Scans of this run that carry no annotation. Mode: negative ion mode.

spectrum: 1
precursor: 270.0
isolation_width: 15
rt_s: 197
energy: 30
mz_values: [69.0, 91.0, 103.0, 105.0, 119.0, 121.0, 131.0, 133.0, 136.9, 147.0, 159.0, 161.0, 164.9, 175.0, 192.9, 207.0, 215.0, 220.9, 222.9, 234.9, 246.9, 247.0, 248.9, 258.1]
intensity_values: [23, 21, 48, 38, 356, 35, 96, 228, 24, 999, 37, 78, 24, 531, 168, 42, 53, 294, 24, 44, 31, 23, 286, 66]

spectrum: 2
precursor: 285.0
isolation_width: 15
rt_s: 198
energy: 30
mz_values: [69.0, 103.0, 105.0, 119.0, 121.0, 131.0, 132.0, 133.0, 147.0, 148.0, 159.0, 161.0, 167.0, 175.0, 183.0, 184.0, 211.0, 220.9, 225.0, 229.0, 236.9, 239.0, 243.0, 248.9, 253.0, 257.0, 276.9, 280.9]
intensity_values: [85, 63, 52, 205, 105, 245, 46, 237, 999, 41, 128, 123, 52, 554, 353, 44, 101, 113, 48, 55, 45, 169, 74, 85, 81, 247, 88, 42]

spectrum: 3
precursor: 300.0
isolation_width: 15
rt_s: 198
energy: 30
mz_values: [57.0, 69.0, 119.0, 121.0, 125.0, 147.0, 147.0, 149.0, 164.9, 175.0, 175.0, 183.0, 192.9, 206.9, 220.9, 222.9, 250.9, 264.9, 278.9, 285.0, 297.0, 299.1]
intensity_values: [22, 58, 139, 105, 117, 999, 25, 114, 20, 682, 23, 35, 30, 20, 54, 24, 65, 24, 90, 49, 24, 55]

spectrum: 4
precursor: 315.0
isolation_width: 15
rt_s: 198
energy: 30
mz_values: [119.0, 147.0, 175.0, 183.0, 220.9, 222.9, 233.1, 236.9, 238.9, 250.9, 252.9, 262.9, 264.9, 264.9, 265.0, 266.9, 277.1, 278.9, 280.9, 290.9, 293.0, 294.9, 298.9, 306.9, 311.1, 312.9, 313.1, 314.1]
intensity_values: [135, 470, 208, 757, 200, 147, 296, 351, 153, 278, 203, 180, 258, 158, 148, 422, 318, 503, 267, 198, 263, 376, 140, 535, 237, 127, 999, 130]

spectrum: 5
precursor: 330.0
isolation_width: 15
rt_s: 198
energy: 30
mz_values: [69.0, 119.0, 147.0, 167.0, 177.0, 183.0, 199.0, 220.9, 238.9, 250.9, 252.9, 262.9, 264.9, 266.9, 278.9, 279.9, 280.9, 294.9, 298.9, 306.9, 307.9, 308.9, 322.9, 326.9, 327.1, 327.2, 327.3, 328.2]
intensity_values: [999, 46, 87, 524, 56, 262, 48, 33, 43, 59, 41, 50, 35, 89, 156, 40, 94, 131, 58, 130, 33, 52, 109, 44, 93, 357, 36, 59]

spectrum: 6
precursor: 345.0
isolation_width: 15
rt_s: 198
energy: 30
mz_values: [57.0, 59.0, 119.0, 147.0, 183.0, 192.9, 196.9, 205.0, 220.9, 222.9, 238.9, 238.9, 248.9, 250.1, 250.9, 262.9, 266.9, 266.9, 278.9, 280.9, 294.9, 306.9, 308.9, 322.9, 324.9, 334.9, 339.2, 341.1]
intensity_values: [251, 200, 292, 490, 873, 267, 199, 300, 473, 216, 238, 216, 240, 228, 339, 246, 548, 219, 999, 237, 545, 822, 240, 444, 223, 704, 395, 674]

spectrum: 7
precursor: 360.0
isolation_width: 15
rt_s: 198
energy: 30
mz_values: [87.0, 119.0, 133.0, 147.0, 175.0, 177.0, 194.9, 205.0, 206.9, 220.9, 222.9, 234.9, 250.9, 266.9, 278.9, 294.9, 306.9, 307.9, 308.9, 310.9, 322.9, 326.9, 334.9, 336.9, 344.9, 350.9, 354.9, 355.2]
intensity_values: [181, 308, 159, 810, 340, 170, 176, 388, 351, 301, 151, 156, 385, 362, 901, 514, 999, 206, 252, 180, 609, 151, 871, 337, 165, 359, 197, 251]

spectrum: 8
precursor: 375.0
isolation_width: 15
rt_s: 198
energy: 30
mz_values: [83.0, 103.0, 119.0, 121.0, 131.0, 147.0, 147.0, 149.0, 175.0, 192.9, 194.9, 205.0, 217.0, 219.0, 219.0, 220.9, 222.9, 232.9, 238.9, 266.9, 278.9, 282.9, 294.9, 306.9, 312.0, 322.9, 324.9, 350.9]
intensity_values: [498, 167, 247, 180, 172, 767, 152, 319, 306, 240, 153, 149, 186, 192, 897, 400, 328, 218, 162, 555, 316, 410, 999, 178, 268, 621, 152, 737]

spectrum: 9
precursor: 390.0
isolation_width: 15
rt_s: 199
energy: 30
mz_values: [103.0, 119.0, 121.0, 131.0, 133.0, 147.0, 149.0, 175.0, 205.0, 220.9, 232.9, 234.9, 248.9, 250.9, 260.9, 262.9, 266.9, 276.9, 278.9, 294.9, 306.9, 322.9, 334.9, 344.9, 350.9, 354.9, 378.9, 382.9]
intensity_values: [275, 170, 93, 343, 168, 999, 104, 664, 245, 234, 456, 152, 175, 101, 189, 112, 233, 173, 130, 322, 93, 337, 101, 119, 361, 109, 215, 187]

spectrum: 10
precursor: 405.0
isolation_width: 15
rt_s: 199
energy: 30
mz_values: [69.0, 87.0, 91.8, 119.0, 121.0, 131.0, 133.0, 147.0, 149.0, 161.0, 161.0, 167.0, 175.0, 180.4, 192.9, 220.9, 248.9, 250.9, 253.0, 266.9, 276.9, 278.9, 294.9, 296.9, 306.9, 316.0, 324.9, 331.1]
intensity_values: [47, 67, 84, 180, 85, 61, 83, 999, 234, 88, 82, 62, 673, 49, 127, 228, 338, 67, 98, 53, 278, 85, 87, 77, 55, 53, 66, 169]

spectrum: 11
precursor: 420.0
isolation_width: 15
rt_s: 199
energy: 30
mz_values: [50.4, 57.0, 69.0, 79.3, 82.7, 102.9, 119.0, 121.0, 124.0, 131.0, 147.0, 149.0, 175.0, 200.3, 214.2, 297.0, 304.9, 349.5, 350.9, 366.9, 394.8]
intensity_values: [55, 79, 87, 66, 82, 70, 293, 91, 76, 174, 999, 244, 818, 85, 84, 99, 120, 85, 92, 122, 122]

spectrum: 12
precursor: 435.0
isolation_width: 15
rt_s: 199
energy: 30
mz_values: [91.8, 101.1, 107.0, 116.1, 119.0, 147.0, 156.1, 166.1, 175.0, 179.1, 180.1, 192.1, 235.1, 236.9, 254.6, 276.2, 304.2, 304.9, 310.9, 312.9, 350.2, 354.9, 364.6, 382.9, 394.8, 400.9, 411.5, 434.2]
intensity_values: [121, 91, 75, 297, 203, 785, 190, 76, 762, 999, 111, 150, 85, 105, 80, 129, 82, 99, 95, 77, 207, 102, 79, 164, 106, 85, 79, 416]

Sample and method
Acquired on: Thermo Q Exactive Orbitrap
Run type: standard
Material: small molecule standard mixes
Method: negative ion mode, C18 reversed phase
Run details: pulldowngroup: standards; chromatography: Reversed phase; Thermo Hypersil GOLD aQ C18 (100 x 2.1mm,1.9um)
Project: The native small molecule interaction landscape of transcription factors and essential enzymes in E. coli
